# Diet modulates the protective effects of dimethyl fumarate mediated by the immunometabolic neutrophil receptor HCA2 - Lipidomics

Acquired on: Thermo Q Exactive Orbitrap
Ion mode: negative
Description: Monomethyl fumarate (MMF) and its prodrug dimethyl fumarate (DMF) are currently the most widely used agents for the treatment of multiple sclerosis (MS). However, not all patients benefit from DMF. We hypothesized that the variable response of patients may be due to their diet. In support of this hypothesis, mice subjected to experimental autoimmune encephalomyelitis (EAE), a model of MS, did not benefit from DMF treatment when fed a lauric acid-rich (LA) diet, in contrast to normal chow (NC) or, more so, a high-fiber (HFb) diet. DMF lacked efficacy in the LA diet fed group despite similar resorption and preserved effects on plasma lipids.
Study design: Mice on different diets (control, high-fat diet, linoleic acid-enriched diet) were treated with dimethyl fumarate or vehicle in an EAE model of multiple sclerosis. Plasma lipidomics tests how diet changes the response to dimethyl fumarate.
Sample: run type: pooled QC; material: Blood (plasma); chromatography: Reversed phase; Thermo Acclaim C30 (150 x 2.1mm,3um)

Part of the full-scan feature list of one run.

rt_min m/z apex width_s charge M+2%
8.00 766.540 8.3e6 16 1 13
8.00 894.548 5.1e6 16 1 16
8.00 1608.119 2.5e6 13 1 56
8.00 951.522 2.0e6 16 1 17
8.00 962.536 2.0e6 20 1 15
8.00 1676.108 1.5e6 13 1 51
8.00 1665.094 1.5e6 13 1 54
8.00 1744.095 9.0e5 16 1 54
8.05 900.577 3.0e6 20 1 17
8.05 812.546 2.1e6 16 1 -
8.05 762.507 1.3e6 12 1 -
8.05 1030.524 9.8e5 20 1 15
8.11 833.519 1.7e7 13 1 14
8.11 901.508 1.6e6 13 1 -
8.11 716.569 1.4e6 13 1 -
8.11 762.574 8.7e5 13 - -
8.22 859.535 8.1e6 14 1 15
8.22 1474.843 2.5e6 14 1 40
8.22 838.561 1.2e6 17 1 -
8.22 927.524 8.1e5 14 1 -
8.26 820.515 4.8e6 14 1 14
8.30 800.546 1.8e7 17 1 13
8.30 788.546 5.6e6 13 1 -
8.30 740.524 2.6e6 17 1 -
8.30 1173.762 2.0e6 13 1 -
8.30 738.509 1.8e6 13 1 -
8.30 868.533 1.6e6 14 1 14
8.30 728.524 8.8e5 13 1 -
8.30 936.521 8.6e5 14 1 18
8.35 1175.777 7.6e6 13 1 33
8.35 846.530 1.1e6 17 1 -
8.39 986.535 1.4e6 25 1 26
8.39 849.614 1.1e6 14 - -
8.39 1606.102 9.7e5 15 1 -
8.44 850.561 2.4e8 16 1 16
8.44 790.539 2.3e7 16 1 14
8.44 1656.121 1.2e7 12 1 66
8.44 1553.125 1.2e7 16 1 54
8.44 918.548 6.7e6 19 1 19
8.44 1621.112 2.7e6 16 1 58
8.44 864.576 2.7e6 16 1 18
8.44 1724.107 2.6e6 19 1 64
8.44 814.561 2.3e6 23 - -
8.44 2358.677 2.1e6 14 1 -
8.44 2463.676 2.0e6 10 1 -
8.44 829.568 1.9e6 16 1 -
8.44 2461.667 1.8e6 10 - -
8.44 2255.685 1.2e6 14 1 -
8.44 894.587 1.2e6 16 1 14
8.44 761.584 9.9e5 14 1 -
8.44 2531.660 9.3e5 10 1 -
8.44 2426.665 9.0e5 14 1 -
8.44 1792.095 8.4e5 16 1 71
8.44 840.533 8.4e5 16 1 -
8.44 1689.100 8.0e5 19 1 60
8.50 747.566 1.0e8 16 1 11
8.50 687.545 3.8e7 16 1 11
8.50 815.556 2.9e6 19 - -
8.50 1450.132 2.9e6 14 1 51
8.50 714.553 1.5e6 14 1 -
8.55 816.556 3.7e6 20 1 10
8.55 1682.134 2.6e6 14 1 60
8.55 690.508 2.3e6 20 1 -
8.55 1579.141 1.4e6 14 1 46
8.62 876.576 4.0e7 17 1 16
8.62 750.529 1.0e7 20 1 11
8.62 796.514 7.5e6 16 1 13
8.62 944.564 1.9e6 16 1 16
8.67 782.638 2.8e7 13 1 12
8.67 722.617 7.0e6 13 1 11
8.67 753.542 3.0e6 16 1 13
8.67 1398.810 2.5e6 16 1 28
8.67 850.622 1.8e6 13 1 -
8.67 781.632 1.2e6 9 - -
8.67 885.549 1.1e6 19 - -
8.72 822.530 5.9e6 12 1 -
8.72 844.532 1.9e6 12 1 -
8.72 836.581 1.6e6 12 1 -
8.77 776.545 5.7e7 13 1 12
8.77 716.524 1.0e7 13 1 9
8.77 871.534 3.4e6 13 1 -
8.77 773.581 3.1e6 17 1 11
8.77 1626.091 1.6e6 10 1 -
8.77 627.499 1.5e6 13 - -
8.77 902.592 1.1e6 27 1 -
8.77 713.560 1.0e6 13 1 -
8.82 762.508 1.3e7 14 1 15
8.82 1558.104 6.4e6 14 1 -
8.82 1544.067 1.6e6 11 - -
8.82 2339.658 1.3e6 14 1 -
8.82 972.490 1.0e6 14 1 -
8.82 962.537 9.7e5 18 1 -
8.82 1564.199 8.6e5 10 1 -
8.89 826.561 5.2e8 14 1 14
8.89 766.539 6.1e7 14 1 13
8.89 1608.120 4.9e7 14 1 53
8.89 894.548 7.7e6 18 1 -
8.89 2389.672 7.1e6 14 1 -
8.89 840.575 5.3e6 14 1 -
8.89 1676.108 4.1e6 18 1 55
8.89 1522.106 2.8e6 12 - -
8.89 772.514 2.8e6 18 1 -
8.89 870.587 1.9e6 18 1 -
8.89 2457.657 1.8e6 14 1 87
8.89 816.531 1.3e6 14 1 42
8.89 767.486 8.0e5 14 1 -
8.95 740.547 2.8e7 15 1 -
8.95 1634.135 1.3e7 15 1 58
8.95 698.558 4.4e6 14 1 -
8.95 2416.688 4.1e6 12 1 36
8.95 788.524 2.7e6 25 1 -
8.95 739.540 2.2e6 15 - -
8.95 2365.673 1.0e6 24 1 -
9.01 852.576 1.3e8 14 1 15
9.01 792.556 1.2e7 14 1 13
9.01 1660.152 3.5e6 11 1 58
9.01 920.564 3.1e6 11 1 -
9.01 866.591 1.6e6 14 - -
9.01 1652.113 1.3e6 25 1 54
9.07 1611.134 1.2e7 24 - -
9.07 1584.120 9.9e6 14 1 -
9.07 2367.684 3.6e6 14 1 98
9.07 2341.672 2.7e6 14 1 -
9.07 849.612 1.8e6 14 - -
9.12 802.561 7.3e8 18 1 13
9.12 742.540 1.1e8 18 1 12
9.12 1560.121 1.0e8 14 1 47
9.12 2317.673 2.0e7 14 1 99
9.12 870.548 7.2e6 21 1 18
9.12 816.576 7.1e6 18 1 -
9.12 804.521 5.1e6 17 1 -
9.12 1628.107 4.7e6 18 1 56
9.12 2321.686 4.4e6 10 - -
9.12 846.586 2.8e6 18 1 15
9.12 2387.666 2.0e6 18 - -
9.12 743.488 1.7e6 18 1 -
9.12 2385.660 1.5e6 18 - -
9.12 749.582 1.4e6 18 1 -
9.12 792.530 1.0e6 14 - -
9.18 859.534 9.6e6 14 1 14
9.18 885.549 5.0e6 17 1 19
9.18 830.534 5.0e6 10 1 -
9.18 798.530 4.6e6 18 1 -
9.24 738.509 5.3e7 11 1 11
9.24 1586.135 2.2e7 17 1 46
9.24 767.559 7.4e6 11 - -
9.24 909.550 5.7e6 14 1 -
9.24 822.530 5.4e6 14 1 14
9.24 806.496 1.2e6 14 - -
9.24 2411.672 9.2e5 18 1 95
9.24 834.565 8.1e5 18 1 -
9.30 828.577 1.7e8 21 1 14
9.30 768.556 1.9e7 21 1 13
9.30 1612.146 7.5e6 28 1 48
9.30 2370.704 3.1e6 21 1 32
9.30 1654.124 2.7e6 18 1 47
9.30 1496.068 1.2e6 14 1 -
9.30 2437.685 8.7e5 28 1 92
9.30 872.603 8.4e5 21 1 -
9.36 896.564 4.4e6 22 1 17
9.36 1680.139 1.5e6 14 1 58
9.36 554.515 1.3e6 14 - -
9.36 1522.084 1.3e6 14 1 44
9.36 600.521 1.3e6 14 - -
9.42 764.524 1.5e7 14 1 -
9.42 835.535 8.0e6 14 1 14
9.42 864.576 2.4e6 14 - -
9.42 964.551 1.2e6 18 1 -
9.42 832.511 1.1e6 14 1 -
9.42 938.537 9.8e5 18 1 -
9.42 1722.112 8.6e5 18 1 45
9.42 1548.100 8.3e5 14 1 -
9.47 780.520 3.1e6 14 1 11
9.47 761.583 8.6e5 17 1 -
9.54 865.589 2.8e6 21 1 26
9.54 1550.209 2.7e6 14 1 -
9.54 1555.164 1.8e6 10 1 -
9.59 797.605 9.7e7 14 1 12
9.59 852.577 9.1e7 18 1 -
9.59 737.584 1.4e7 14 1 11
9.59 714.509 9.7e6 14 1 11
9.59 792.556 7.6e6 18 1 -
9.59 796.599 6.0e6 14 - -
9.59 1605.180 3.7e6 14 1 62
9.59 1581.180 3.1e6 14 1 45
9.59 836.582 3.0e6 18 1 17
9.59 920.564 2.3e6 20 1 -
9.59 1660.154 1.6e6 21 1 81
9.59 736.577 1.1e6 14 - -
9.59 811.620 1.0e6 14 1 -
9.59 2445.726 1.0e6 14 1 -
9.59 2391.756 8.3e5 10 - -
9.64 885.551 3.7e8 16 1 16
9.64 1772.105 9.4e6 14 1 63
9.64 1638.155 7.5e6 14 1 46
9.64 1669.127 7.4e6 16 1 52
9.64 1693.127 7.0e6 14 1 64
9.64 953.538 6.7e6 20 1 16
9.64 1636.151 3.1e6 18 1 -
9.64 1706.144 1.3e6 18 1 49
9.64 1643.109 1.3e6 14 1 55
9.64 2476.691 1.0e6 14 1 -
9.64 2421.724 9.9e5 14 1 89
9.64 1762.116 9.4e5 16 1 50
9.64 2524.697 9.3e5 14 1 97
9.70 790.562 4.5e6 20 1 -
9.70 985.474 2.2e6 13 1 18
9.70 862.597 1.6e6 16 1 -
9.70 1794.086 1.5e6 13 1 66
9.70 1719.144 1.2e6 17 1 60
9.70 1737.113 9.9e5 20 1 63
9.77 854.590 2.4e7 32 - -
9.77 878.593 1.6e7 21 1 15
9.77 746.514 8.3e6 14 1 -
9.77 740.524 6.3e6 17 1 -
9.77 810.567 6.2e6 18 1 -
9.77 794.569 1.8e6 32 - -
9.77 1021.525 8.6e5 21 1 23
9.77 750.545 8.2e5 18 1 -
9.81 772.530 2.2e6 14 1 -
9.81 946.579 8.7e5 18 1 -
9.87 840.578 1.1e7 17 1 -
9.87 851.630 5.6e6 17 1 16
9.87 780.556 1.1e6 17 1 -
9.93 861.551 3.0e7 17 1 14
9.93 929.539 2.2e6 15 1 14
9.93 810.531 1.4e6 15 1 -
10.00 709.554 5.4e6 17 1 11
10.05 764.526 4.5e6 13 1 -
10.05 848.546 1.2e6 16 1 -
10.10 873.551 8.4e5 15 1 14
10.15 812.583 1.8e7 16 1 14
10.15 786.567 2.2e6 19 1 -
10.15 752.561 2.1e6 16 1 15
10.15 790.540 1.2e6 16 1 -
10.15 880.569 1.1e6 12 1 17
10.19 816.578 2.1e7 16 1 -
10.19 838.598 1.5e7 17 1 14
10.19 756.556 2.5e6 16 1 11
10.19 884.565 1.6e6 16 - -
10.19 906.585 1.2e6 13 1 -
10.19 790.502 1.0e6 10 - -
10.25 828.577 6.0e7 18 1 -
10.25 473.400 2.0e7 14 1 6
10.25 722.514 1.1e7 17 1 11
10.25 768.556 6.5e6 18 1 13
10.25 896.564 4.4e6 14 1 15
10.25 842.592 2.9e6 21 1 14
10.25 1092.730 1.8e6 14 - -
10.25 964.552 1.6e6 14 1 16
10.25 519.406 1.6e6 14 - -
10.25 922.580 1.4e6 47 1 19
10.25 664.329 1.3e6 14 1 -
10.25 619.331 1.2e6 14 1 -
10.25 678.381 8.9e5 14 1 -
10.25 1600.157 8.5e5 17 1 41
10.32 855.596 1.1e7 24 1 -
10.32 748.530 3.8e6 15 1 -
10.32 1730.156 1.1e6 14 - -
10.32 795.575 8.7e5 20 1 -
10.32 774.531 8.0e5 18 1 -
10.39 878.593 1.1e8 18 1 18
10.39 818.572 7.8e6 14 1 15
10.39 946.580 6.4e6 18 1 18
10.39 1712.184 3.8e6 10 - -
10.39 1662.169 2.2e6 14 1 -
10.39 904.608 1.6e6 14 1 24
10.39 1014.568 1.5e6 14 - -
10.39 1689.189 1.3e6 10 - -
10.39 1024.523 9.1e5 14 - -
10.44 775.598 1.2e7 14 1 11
10.44 887.566 8.8e6 18 1 16
10.44 788.582 4.3e6 18 1 15
10.44 911.566 3.4e6 14 1 16
10.44 715.576 2.9e6 14 1 -
10.44 582.511 2.8e6 10 1 -
10.44 1612.151 2.1e6 22 1 -
10.44 892.608 1.1e6 18 1 21
10.44 536.505 1.0e6 10 - -
10.44 1680.142 1.0e6 24 1 -
10.49 778.562 4.2e7 18 1 12
10.49 718.540 7.1e6 18 1 11
10.49 1452.858 3.0e6 14 1 40
10.49 846.548 1.4e6 14 1 -
10.49 1706.156 1.1e6 14 1 -
10.49 815.601 9.1e5 14 - -
10.49 1588.150 8.7e5 18 1 -
10.56 824.545 8.9e6 18 1 -
10.56 1538.136 3.8e6 14 1 45
10.56 1638.167 3.3e6 18 1 -
10.56 2297.707 1.0e6 12 1 86
10.56 940.552 9.5e5 21 1 -
10.56 2397.734 8.7e5 14 1 -
10.56 1584.120 8.3e5 18 - -
10.61 804.578 4.8e8 18 1 13
10.61 744.556 7.1e7 18 1 11
10.61 1564.153 5.2e7 18 1 48
10.61 872.564 9.2e6 18 1 14
10.61 2323.721 8.1e6 15 1 110
10.61 1632.138 5.2e6 18 1 53
10.61 818.593 4.8e6 14 1 11
10.61 2391.707 2.3e6 15 1 92
10.61 698.514 2.1e6 15 1 -
10.61 1426.842 1.9e6 15 1 41
10.61 848.603 1.8e6 18 1 -
10.61 794.545 1.1e6 18 1 36
10.61 745.504 9.8e5 18 1 -
10.61 866.591 8.8e5 15 - -
10.68 2349.734 2.0e6 14 1 -
10.68 950.507 1.9e6 18 1 -
10.68 724.530 1.5e6 18 1 -
10.68 1700.127 9.5e5 18 1 -
10.68 964.524 8.7e5 14 - -
10.74 1590.167 9.7e6 18 1 48
10.74 898.579 2.2e6 18 - -
10.74 1658.157 1.9e6 14 1 54
10.74 899.569 1.3e6 22 - -
10.80 1614.167 1.5e7 13 1 60
10.80 1478.873 3.8e6 13 1 35
10.80 1682.156 2.1e6 16 1 -
10.80 2373.737 1.5e6 16 1 108
10.80 827.628 1.2e6 13 1 -
10.80 2399.744 1.1e6 28 1 -
10.85 1640.184 9.2e6 30 1 -
10.85 880.607 6.7e6 23 1 18
10.85 800.546 4.5e6 16 1 -
10.85 790.541 4.1e6 13 1 16
10.85 854.524 2.4e6 16 1 13
10.85 2423.750 2.3e6 16 1 -
10.85 2449.767 1.6e6 12 1 -
10.85 1000.522 1.3e6 19 1 28
10.85 1690.200 1.2e6 16 1 54
10.85 838.596 1.1e6 20 1 -
10.85 871.577 8.0e5 20 - -
10.91 854.593 4.7e8 20 1 16
10.91 1664.185 4.3e7 12 1 56
10.91 794.572 4.2e7 20 1 14
10.91 2473.764 6.5e6 12 1 -
10.91 868.607 4.9e6 20 1 17
10.91 898.618 1.7e6 20 1 15
10.91 844.564 1.2e6 16 1 40
10.91 801.610 9.3e5 16 1 -
10.95 922.580 1.2e7 23 1 18
10.95 1732.171 5.1e6 16 1 61
10.95 2541.749 1.5e6 16 1 -
10.95 1800.158 1.4e6 13 1 64
10.95 864.612 8.8e5 19 1 -
11.00 832.552 2.7e6 13 1 -
11.00 990.568 1.8e6 13 1 18
11.00 1452.856 1.1e6 20 1 -
11.00 726.590 8.8e5 13 - -
11.06 748.530 2.1e6 16 1 -
11.06 1708.171 2.1e6 26 1 59
11.06 1698.165 1.6e6 10 1 39
11.12 887.566 3.0e7 14 1 15
11.12 1642.194 8.2e6 17 1 28
11.12 1673.159 3.6e6 14 1 57
11.12 2426.768 3.2e6 17 1 70
11.12 716.524 3.2e6 17 1 -
11.12 853.645 2.2e6 14 - -
11.12 2458.738 9.9e5 10 1 -
11.17 830.594 7.3e8 19 1 15
11.17 1616.184 9.8e7 16 1 52
11.17 770.571 8.0e7 16 1 13
11.17 2401.767 1.7e7 16 1 110
11.17 844.607 7.0e6 19 1 12
11.17 874.618 2.5e6 19 1 19
11.17 976.524 1.9e6 22 1 26
11.17 820.563 1.6e6 19 1 38
11.17 1590.169 1.6e6 20 1 62
11.17 771.518 1.2e6 16 1 24
11.17 1630.198 1.1e6 13 1 62
11.17 266.981 9.6e5 13 - -
11.23 898.580 1.3e7 29 1 15
11.23 1684.172 6.8e6 22 1 58
11.23 2469.750 2.4e6 22 1 -
11.29 742.539 1.7e6 19 1 -
11.29 1762.116 9.7e5 22 1 59
11.33 2337.715 9.2e5 9 1 99
11.39 766.541 3.6e7 12 1 13
11.39 1552.132 4.3e6 12 1 52
11.39 1752.158 1.9e6 19 1 50
11.39 1620.114 1.1e6 13 1 63
11.44 863.566 7.3e6 13 1 15
11.44 834.527 2.0e6 16 1 14
11.44 1466.874 1.5e6 16 1 41
11.44 834.566 1.4e6 16 1 20
11.48 808.552 3.3e6 16 1 13
11.48 966.568 2.9e6 22 1 16
11.55 1034.556 1.4e6 19 1 17
11.55 471.385 1.1e6 13 - -
11.55 892.608 7.9e5 19 1 -
11.60 1498.901 1.1e6 13 1 41
11.65 840.614 2.7e6 20 1 13
11.65 868.607 9.4e5 20 - -
11.70 742.541 2.3e7 12 1 12
11.70 810.529 2.0e6 12 1 13
11.70 750.546 1.8e6 17 1 12
11.70 866.629 1.6e6 20 1 -
11.70 906.624 1.4e6 17 1 -
